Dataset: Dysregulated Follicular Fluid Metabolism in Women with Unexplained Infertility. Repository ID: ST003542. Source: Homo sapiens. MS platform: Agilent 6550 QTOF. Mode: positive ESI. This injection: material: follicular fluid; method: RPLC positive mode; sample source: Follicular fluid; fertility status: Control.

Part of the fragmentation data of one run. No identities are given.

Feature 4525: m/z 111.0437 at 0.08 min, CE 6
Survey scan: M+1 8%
(110.059 34),(110.897 6),(110.974 16),(111.044 1000),(111.079 51)

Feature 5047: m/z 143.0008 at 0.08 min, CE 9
(100.032 880),(101.037 681),(114.991 351),(124.964 899),(125.021 1000),(126.021 399),(127.006 364)

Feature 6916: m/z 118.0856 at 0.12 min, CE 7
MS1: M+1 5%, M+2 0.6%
(101.017 9),(118.085 1000)

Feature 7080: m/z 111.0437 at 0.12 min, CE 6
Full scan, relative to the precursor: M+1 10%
(110.059 36),(110.070 28),(111.044 1000),(111.079 49),(111.102 6)

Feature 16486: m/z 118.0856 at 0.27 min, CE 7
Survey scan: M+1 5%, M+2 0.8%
(118.086 1000)

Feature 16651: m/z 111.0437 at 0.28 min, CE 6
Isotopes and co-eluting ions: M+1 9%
(110.059 6),(111.044 1000),(111.078 62)

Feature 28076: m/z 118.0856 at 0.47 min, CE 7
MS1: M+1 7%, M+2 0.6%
(118.086 1000),(118.130 6)

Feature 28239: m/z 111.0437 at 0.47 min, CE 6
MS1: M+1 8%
(110.956 16),(111.044 1000),(111.079 43),(111.283 12)

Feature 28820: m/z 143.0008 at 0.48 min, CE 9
(100.035 363),(100.932 1000),(100.957 226),(116.038 757),(117.042 422),(125.038 294),(126.013 234),(128.062 473),(143.001 888)

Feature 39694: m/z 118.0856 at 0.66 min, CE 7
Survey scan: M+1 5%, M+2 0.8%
(118.086 1000),(118.126 6)

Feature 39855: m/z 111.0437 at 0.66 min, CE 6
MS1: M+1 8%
(111.044 1000),(111.080 53)

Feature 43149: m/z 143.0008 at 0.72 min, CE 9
(101.035 209),(115.057 930),(117.068 356),(125.022 577),(126.017 1000),(143.002 570)

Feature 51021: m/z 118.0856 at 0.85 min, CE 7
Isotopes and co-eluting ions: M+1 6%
(102.018 8),(118.086 1000)

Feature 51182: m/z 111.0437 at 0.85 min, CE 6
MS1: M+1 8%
(111.044 1000),(111.080 30)

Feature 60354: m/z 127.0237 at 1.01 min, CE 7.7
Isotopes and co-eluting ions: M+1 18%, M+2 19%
(110.005 39),(110.114 7),(111.044 25),(127.024 1000)

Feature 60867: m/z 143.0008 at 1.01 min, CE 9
(100.036 1000),(101.034 162),(117.068 132),(124.042 203),(125.020 436),(125.037 362),(126.019 352),(127.023 601),(141.067 150),(143.001 286)

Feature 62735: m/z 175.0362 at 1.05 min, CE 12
(116.994 1000),(117.997 129),(118.987 41),(141.055 20)

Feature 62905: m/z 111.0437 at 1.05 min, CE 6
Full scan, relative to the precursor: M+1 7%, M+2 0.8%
(110.059 17),(111.044 1000),(111.078 67),(111.103 10)

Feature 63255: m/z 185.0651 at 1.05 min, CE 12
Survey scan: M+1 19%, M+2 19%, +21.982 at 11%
(127.024 1000),(127.138 29),(127.735 92),(128.027 309)

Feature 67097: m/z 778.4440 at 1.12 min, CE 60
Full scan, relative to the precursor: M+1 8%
(135.003 816),(138.907 446),(194.958 85),(196.864 1000),(198.862 197),(234.977 107),(254.818 597),(254.989 61),(411.076 138),(506.754 169)

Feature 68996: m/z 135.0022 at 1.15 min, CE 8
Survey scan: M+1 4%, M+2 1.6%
(134.018 31),(135.002 1000),(135.128 7)

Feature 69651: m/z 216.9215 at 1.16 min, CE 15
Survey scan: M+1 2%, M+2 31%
(148.933 67),(149.018 983),(159.049 1000),(161.014 194),(175.032 98),(177.060 590),(202.053 207)

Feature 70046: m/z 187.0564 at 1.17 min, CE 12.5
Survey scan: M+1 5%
(186.908 446),(186.974 78),(187.058 1000)

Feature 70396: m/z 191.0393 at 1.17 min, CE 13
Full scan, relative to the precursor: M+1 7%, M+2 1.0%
(114.059 8),(132.987 12),(134.018 9),(135.003 6),(162.014 7),(173.028 212),(174.030 25),(191.040 1000)

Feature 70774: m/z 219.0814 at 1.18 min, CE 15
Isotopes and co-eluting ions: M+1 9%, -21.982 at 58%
(150.980 21),(150.994 8),(159.050 597),(160.030 27),(160.054 30),(177.061 830),(178.063 55),(202.057 31),(203.034 74),(219.081 1000)

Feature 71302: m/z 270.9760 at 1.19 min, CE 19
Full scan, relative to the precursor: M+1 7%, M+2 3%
(134.018 119),(135.002 1000),(136.005 12)

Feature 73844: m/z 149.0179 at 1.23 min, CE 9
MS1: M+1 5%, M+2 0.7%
(104.991 163),(132.983 241),(149.017 1000)

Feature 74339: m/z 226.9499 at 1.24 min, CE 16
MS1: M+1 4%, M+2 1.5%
(158.961 466),(181.092 1000),(210.051 244)

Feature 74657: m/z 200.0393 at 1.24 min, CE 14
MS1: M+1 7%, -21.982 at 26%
(117.039 15),(117.990 32),(133.060 33),(143.001 24),(155.078 25),(182.027 18),(200.039 1000)

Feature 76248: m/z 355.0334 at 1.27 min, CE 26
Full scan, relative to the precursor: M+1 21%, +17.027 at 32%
(134.018 816),(135.002 372),(149.018 110),(159.049 153),(162.049 436),(175.033 1000),(176.036 135),(219.070 192),(219.083 107),(243.082 80)

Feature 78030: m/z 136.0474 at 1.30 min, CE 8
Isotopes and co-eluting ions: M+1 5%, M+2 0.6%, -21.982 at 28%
(135.003 34),(135.019 23),(136.047 1000),(136.110 7),(136.171 5)

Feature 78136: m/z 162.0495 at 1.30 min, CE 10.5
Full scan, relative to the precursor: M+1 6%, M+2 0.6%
(104.989 69),(116.069 53),(130.085 280),(131.087 41),(162.049 1000)

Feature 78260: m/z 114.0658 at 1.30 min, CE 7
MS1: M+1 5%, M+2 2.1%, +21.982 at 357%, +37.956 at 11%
(114.066 1000),(114.126 6)

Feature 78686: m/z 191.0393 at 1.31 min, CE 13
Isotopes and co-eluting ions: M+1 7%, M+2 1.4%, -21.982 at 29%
(103.066 27),(104.068 8),(114.013 47),(127.104 14),(134.014 56),(144.111 67),(148.067 12),(173.027 205),(191.039 1000)

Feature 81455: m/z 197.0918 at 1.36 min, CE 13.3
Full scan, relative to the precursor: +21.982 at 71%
(109.991 96),(132.001 62),(137.070 73),(138.051 296),(140.067 87),(152.066 1000),(154.064 117),(162.063 128),(179.092 89),(197.092 336)

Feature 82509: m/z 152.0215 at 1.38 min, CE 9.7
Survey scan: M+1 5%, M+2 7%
(103.057 452),(106.048 797),(107.089 134),(110.034 1000),(115.006 227),(120.043 774),(132.881 370),(137.107 259),(152.021 583)

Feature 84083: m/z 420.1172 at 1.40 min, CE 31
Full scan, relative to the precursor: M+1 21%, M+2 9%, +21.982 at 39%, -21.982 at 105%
(138.966 221),(164.919 1000),(166.923 251),(174.963 259),(175.033 597),(176.065 351),(203.876 304),(210.050 388),(226.099 222),(342.141 485)

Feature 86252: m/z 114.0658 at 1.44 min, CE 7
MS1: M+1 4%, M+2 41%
(114.034 14),(114.066 1000),(114.126 8)

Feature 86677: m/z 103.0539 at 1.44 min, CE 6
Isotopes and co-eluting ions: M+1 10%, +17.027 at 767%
(102.047 44),(103.054 1000),(103.131 7)

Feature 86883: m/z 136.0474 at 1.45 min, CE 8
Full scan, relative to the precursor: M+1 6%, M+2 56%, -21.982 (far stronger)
(119.029 145),(136.047 1000)

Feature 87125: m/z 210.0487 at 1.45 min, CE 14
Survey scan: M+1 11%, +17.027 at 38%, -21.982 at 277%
(113.060 39),(118.994 47),(137.078 22),(165.077 78),(165.113 50),(166.082 52),(177.079 24),(192.063 27),(210.048 1000)

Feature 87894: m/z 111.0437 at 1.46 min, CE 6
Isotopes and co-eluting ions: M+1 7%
(110.070 35),(111.044 1000),(111.077 39)

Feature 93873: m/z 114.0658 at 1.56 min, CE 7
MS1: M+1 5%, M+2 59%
(113.776 16),(114.066 1000)

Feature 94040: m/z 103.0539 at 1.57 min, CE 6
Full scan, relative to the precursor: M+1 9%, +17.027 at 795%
(102.125 39),(103.054 1000)

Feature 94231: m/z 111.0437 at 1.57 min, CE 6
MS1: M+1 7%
(110.059 34),(110.071 36),(111.044 1000)

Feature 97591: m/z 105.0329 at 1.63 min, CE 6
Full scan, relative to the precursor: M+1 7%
(105.033 1000),(105.068 52)

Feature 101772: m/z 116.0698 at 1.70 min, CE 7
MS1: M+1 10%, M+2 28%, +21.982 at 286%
(114.983 51),(115.962 58),(116.050 74),(116.071 1000),(116.106 199)

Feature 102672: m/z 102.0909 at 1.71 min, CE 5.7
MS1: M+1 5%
(102.045 14),(102.091 1000),(102.127 54)

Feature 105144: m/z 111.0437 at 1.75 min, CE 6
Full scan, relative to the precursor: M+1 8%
(110.070 14),(111.044 1000),(111.078 56)

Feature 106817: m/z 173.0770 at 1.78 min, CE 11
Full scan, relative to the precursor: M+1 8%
(100.953 91),(113.059 49),(113.965 68),(114.052 109),(116.069 91),(116.995 111),(126.088 57),(131.927 73),(157.092 45),(173.077 1000)

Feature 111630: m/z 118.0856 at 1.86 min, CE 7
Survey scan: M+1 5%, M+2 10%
(101.017 7),(118.086 1000)

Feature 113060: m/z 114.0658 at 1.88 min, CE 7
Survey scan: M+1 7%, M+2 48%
(113.058 85),(113.107 982),(113.963 138),(114.065 1000),(114.091 225),(114.110 79)

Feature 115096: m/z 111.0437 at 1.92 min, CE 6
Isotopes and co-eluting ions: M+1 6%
(111.044 1000),(111.078 41),(111.205 16),(111.345 12)

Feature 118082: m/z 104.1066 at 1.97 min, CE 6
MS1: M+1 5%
(104.107 1000)

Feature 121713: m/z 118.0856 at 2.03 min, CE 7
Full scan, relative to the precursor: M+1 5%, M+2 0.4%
(118.086 1000),(118.127 21),(118.145 16)

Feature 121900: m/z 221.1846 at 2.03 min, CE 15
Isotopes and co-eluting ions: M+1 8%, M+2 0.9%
(104.106 1000),(105.110 57)

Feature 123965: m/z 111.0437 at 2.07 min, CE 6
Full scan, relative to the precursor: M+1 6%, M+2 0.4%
(110.033 17),(110.057 22),(111.044 1000),(111.088 33)

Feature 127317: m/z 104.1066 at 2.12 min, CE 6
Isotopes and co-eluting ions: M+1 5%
(104.107 1000),(104.145 27),(104.162 15)

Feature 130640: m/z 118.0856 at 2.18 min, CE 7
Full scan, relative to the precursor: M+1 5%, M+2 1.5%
(118.086 1000)

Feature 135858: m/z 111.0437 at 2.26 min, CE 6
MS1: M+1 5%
(110.059 7),(111.044 1000),(111.080 74)

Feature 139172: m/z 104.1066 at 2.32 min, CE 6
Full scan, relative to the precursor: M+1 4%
(104.107 1000)

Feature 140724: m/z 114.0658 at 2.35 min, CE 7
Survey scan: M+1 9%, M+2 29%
(113.023 12),(113.057 38),(113.106 231),(113.962 14),(114.014 28),(114.036 14),(114.066 1000),(114.090 179),(114.109 30),(114.148 15)

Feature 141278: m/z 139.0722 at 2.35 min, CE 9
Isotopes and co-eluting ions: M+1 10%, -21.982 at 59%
(103.011 87),(107.983 34),(113.034 57),(120.044 1000),(121.024 199),(121.044 212),(122.031 125),(122.062 129),(125.057 124),(139.072 694)

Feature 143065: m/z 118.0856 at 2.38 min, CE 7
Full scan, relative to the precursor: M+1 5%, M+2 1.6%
(118.086 1000)

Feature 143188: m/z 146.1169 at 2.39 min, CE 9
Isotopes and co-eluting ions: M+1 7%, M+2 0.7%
(130.048 22),(146.117 1000)

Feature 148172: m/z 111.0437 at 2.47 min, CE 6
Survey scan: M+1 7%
(110.060 34),(111.044 1000),(111.080 51)

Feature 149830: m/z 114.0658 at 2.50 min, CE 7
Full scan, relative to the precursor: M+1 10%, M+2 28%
(113.023 86),(113.105 82),(113.963 136),(114.066 1000),(114.091 276),(114.126 54)

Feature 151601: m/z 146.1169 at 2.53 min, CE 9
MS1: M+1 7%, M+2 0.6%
(128.047 10),(146.117 1000)

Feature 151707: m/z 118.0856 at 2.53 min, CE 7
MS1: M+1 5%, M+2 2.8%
(103.054 36),(118.086 1000)

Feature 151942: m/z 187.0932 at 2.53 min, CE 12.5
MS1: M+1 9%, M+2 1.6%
(100.074 73),(116.072 136),(118.063 151),(128.069 130),(130.067 65),(143.073 56),(144.080 78),(146.059 341),(151.070 43),(187.093 1000)

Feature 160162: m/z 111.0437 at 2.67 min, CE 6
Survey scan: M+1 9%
(110.037 11),(110.073 10),(111.044 1000),(111.080 63)

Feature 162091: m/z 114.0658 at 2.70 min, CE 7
(113.034 31),(113.057 70),(113.090 28),(113.105 60),(113.970 100),(114.017 49),(114.036 38),(114.065 1000),(114.092 173),(114.127 163)

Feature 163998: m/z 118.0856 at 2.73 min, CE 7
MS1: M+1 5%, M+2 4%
(103.053 26),(118.086 1000)

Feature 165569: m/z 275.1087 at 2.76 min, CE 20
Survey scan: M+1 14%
(122.023 18),(155.996 12),(158.924 37),(187.107 28),(195.074 27),(200.920 18),(203.074 15),(217.105 74),(257.192 29),(275.109 1000)

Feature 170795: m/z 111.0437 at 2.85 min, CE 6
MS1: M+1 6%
(111.044 1000),(111.078 122)

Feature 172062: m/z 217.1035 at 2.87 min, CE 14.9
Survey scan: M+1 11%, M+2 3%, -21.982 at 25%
(114.983 14),(118.086 19),(119.097 9),(138.958 10),(140.910 12),(140.959 10),(142.120 11),(182.150 11),(198.956 20),(217.103 1000)

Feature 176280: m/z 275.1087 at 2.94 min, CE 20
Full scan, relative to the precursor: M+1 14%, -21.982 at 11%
(148.076 42),(156.102 60),(157.048 28),(158.925 39),(160.131 26),(217.104 100),(218.932 51),(229.120 32),(259.117 50),(275.108 1000)

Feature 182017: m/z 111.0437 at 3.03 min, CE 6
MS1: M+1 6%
(110.059 7),(111.043 1000),(111.079 18)

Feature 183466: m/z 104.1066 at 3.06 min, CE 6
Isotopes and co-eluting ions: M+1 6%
(103.054 67),(104.058 57),(104.106 1000),(104.213 16),(104.437 11),(104.497 27)

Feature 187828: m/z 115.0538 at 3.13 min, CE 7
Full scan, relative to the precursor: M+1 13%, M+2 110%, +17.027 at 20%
(113.963 43),(114.066 37),(115.054 1000)

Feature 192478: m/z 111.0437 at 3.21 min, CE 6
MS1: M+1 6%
(110.059 9),(111.044 1000),(111.081 16)

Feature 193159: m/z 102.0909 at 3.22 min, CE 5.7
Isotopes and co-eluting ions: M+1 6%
(102.053 43),(102.091 1000),(102.126 62),(102.152 18),(102.175 15)

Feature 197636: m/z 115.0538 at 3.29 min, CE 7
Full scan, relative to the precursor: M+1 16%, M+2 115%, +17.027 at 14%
(114.051 28),(114.091 122),(115.020 19),(115.054 1000)

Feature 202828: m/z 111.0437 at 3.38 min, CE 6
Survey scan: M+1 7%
(110.060 33),(111.044 1000),(111.080 106),(111.110 6)

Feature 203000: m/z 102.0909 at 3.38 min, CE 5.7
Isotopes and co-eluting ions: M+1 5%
(102.091 1000),(102.128 19)

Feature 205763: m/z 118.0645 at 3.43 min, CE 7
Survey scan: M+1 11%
(116.997 11),(117.057 106),(117.069 39),(117.114 7),(117.994 16),(118.064 1000),(118.085 528),(118.124 10)

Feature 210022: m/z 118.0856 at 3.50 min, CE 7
(117.057 93),(118.064 889),(118.086 1000)

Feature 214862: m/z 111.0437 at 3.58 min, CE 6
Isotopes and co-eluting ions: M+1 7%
(110.073 15),(110.956 8),(111.044 1000),(111.080 48)

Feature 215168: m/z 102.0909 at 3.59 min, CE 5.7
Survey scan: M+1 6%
(101.041 12),(102.015 57),(102.091 1000),(102.126 15)

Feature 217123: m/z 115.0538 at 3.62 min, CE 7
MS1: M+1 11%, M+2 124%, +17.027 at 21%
(113.962 26),(114.065 38),(114.089 44),(115.053 1000),(115.088 7)

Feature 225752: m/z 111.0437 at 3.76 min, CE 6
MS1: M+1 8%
(110.033 24),(110.070 27),(111.044 1000),(111.080 14)

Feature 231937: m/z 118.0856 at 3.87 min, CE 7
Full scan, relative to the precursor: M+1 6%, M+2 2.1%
(117.058 46),(117.110 9),(118.065 290),(118.085 1000)

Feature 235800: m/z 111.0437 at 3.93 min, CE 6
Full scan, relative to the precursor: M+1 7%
(111.044 1000),(111.079 112)

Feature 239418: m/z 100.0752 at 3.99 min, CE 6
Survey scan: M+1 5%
(100.075 1000)

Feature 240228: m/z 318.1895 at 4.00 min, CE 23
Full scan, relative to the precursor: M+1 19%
(111.078 243),(130.065 205),(137.067 94),(139.075 417),(153.097 94),(157.084 1000),(213.159 77),(241.104 252),(272.159 72),(318.189 415)

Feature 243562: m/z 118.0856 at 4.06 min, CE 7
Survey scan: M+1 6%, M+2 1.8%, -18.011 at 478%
(116.997 20),(117.042 8),(118.065 308),(118.085 1000)

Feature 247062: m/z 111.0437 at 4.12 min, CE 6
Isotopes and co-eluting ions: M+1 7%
(111.044 1000),(111.080 76)

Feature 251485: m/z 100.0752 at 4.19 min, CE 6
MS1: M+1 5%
(100.039 6),(100.075 1000)

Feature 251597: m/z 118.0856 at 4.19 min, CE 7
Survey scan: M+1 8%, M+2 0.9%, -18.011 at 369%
(117.069 60),(117.965 8),(118.064 132),(118.086 1000),(118.131 5)

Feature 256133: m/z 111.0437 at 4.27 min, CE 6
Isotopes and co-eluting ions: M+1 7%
(110.059 15),(111.044 1000),(111.081 42)

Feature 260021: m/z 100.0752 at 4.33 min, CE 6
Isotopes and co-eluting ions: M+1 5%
(100.039 13),(100.075 1000)

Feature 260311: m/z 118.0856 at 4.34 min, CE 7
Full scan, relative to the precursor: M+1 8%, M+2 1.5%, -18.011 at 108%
(117.031 5),(117.056 46),(117.069 53),(118.064 137),(118.086 1000)

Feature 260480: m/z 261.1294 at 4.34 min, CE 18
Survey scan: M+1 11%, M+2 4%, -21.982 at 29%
(112.039 8),(113.974 14),(115.039 9),(116.993 12),(121.005 11),(122.103 6),(144.099 7),(145.062 12),(176.067 7),(261.129 1000)

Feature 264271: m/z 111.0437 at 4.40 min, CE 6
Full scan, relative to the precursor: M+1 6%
(110.059 19),(110.078 15),(111.043 1000),(111.080 101),(111.103 6)

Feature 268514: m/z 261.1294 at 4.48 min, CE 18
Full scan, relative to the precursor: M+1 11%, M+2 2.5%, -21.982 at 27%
(115.020 28),(127.055 26),(128.080 16),(183.042 32),(199.110 17),(200.048 18),(210.056 58),(231.092 19),(244.092 27),(261.130 1000)

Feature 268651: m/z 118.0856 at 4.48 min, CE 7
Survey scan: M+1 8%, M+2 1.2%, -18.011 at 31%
(115.054 12),(118.085 1000)

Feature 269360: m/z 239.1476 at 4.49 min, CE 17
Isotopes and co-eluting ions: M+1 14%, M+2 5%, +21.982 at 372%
(107.083 467),(119.048 441),(125.057 689),(133.085 961),(143.042 1000),(179.070 963),(181.069 446),(181.087 694),(221.116 487),(239.146 949)

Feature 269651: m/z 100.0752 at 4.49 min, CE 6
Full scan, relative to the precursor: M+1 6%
(100.019 18),(100.075 1000)

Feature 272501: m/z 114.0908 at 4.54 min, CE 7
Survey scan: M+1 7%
(114.066 28),(114.091 1000),(114.130 10)

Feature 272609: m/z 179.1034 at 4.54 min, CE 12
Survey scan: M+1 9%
(102.013 85),(117.057 1000),(120.049 81),(121.023 345),(133.076 109),(133.100 111),(143.068 118),(150.023 121),(152.025 214),(179.103 324)

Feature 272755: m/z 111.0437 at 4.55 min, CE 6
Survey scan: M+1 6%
(110.059 13),(111.044 1000),(111.080 59)

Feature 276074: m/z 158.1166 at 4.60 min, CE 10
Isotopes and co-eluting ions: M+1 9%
(112.111 8),(158.117 1000)

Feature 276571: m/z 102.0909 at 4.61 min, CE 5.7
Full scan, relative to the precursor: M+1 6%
(101.059 22),(102.091 1000),(102.127 82)

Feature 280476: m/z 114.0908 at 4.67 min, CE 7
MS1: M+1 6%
(114.091 1000),(114.130 17),(114.148 10)

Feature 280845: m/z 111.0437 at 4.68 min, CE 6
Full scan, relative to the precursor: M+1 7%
(110.007 25),(110.102 42),(111.044 1000),(111.080 73)

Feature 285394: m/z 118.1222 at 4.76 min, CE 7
(100.111 48),(101.016 25),(101.118 119),(115.050 47),(118.122 1000)

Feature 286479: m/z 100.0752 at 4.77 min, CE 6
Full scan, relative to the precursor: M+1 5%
(100.075 1000),(100.112 229),(100.425 11)

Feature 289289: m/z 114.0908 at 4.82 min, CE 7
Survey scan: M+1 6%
(113.057 13),(114.065 25),(114.091 1000)
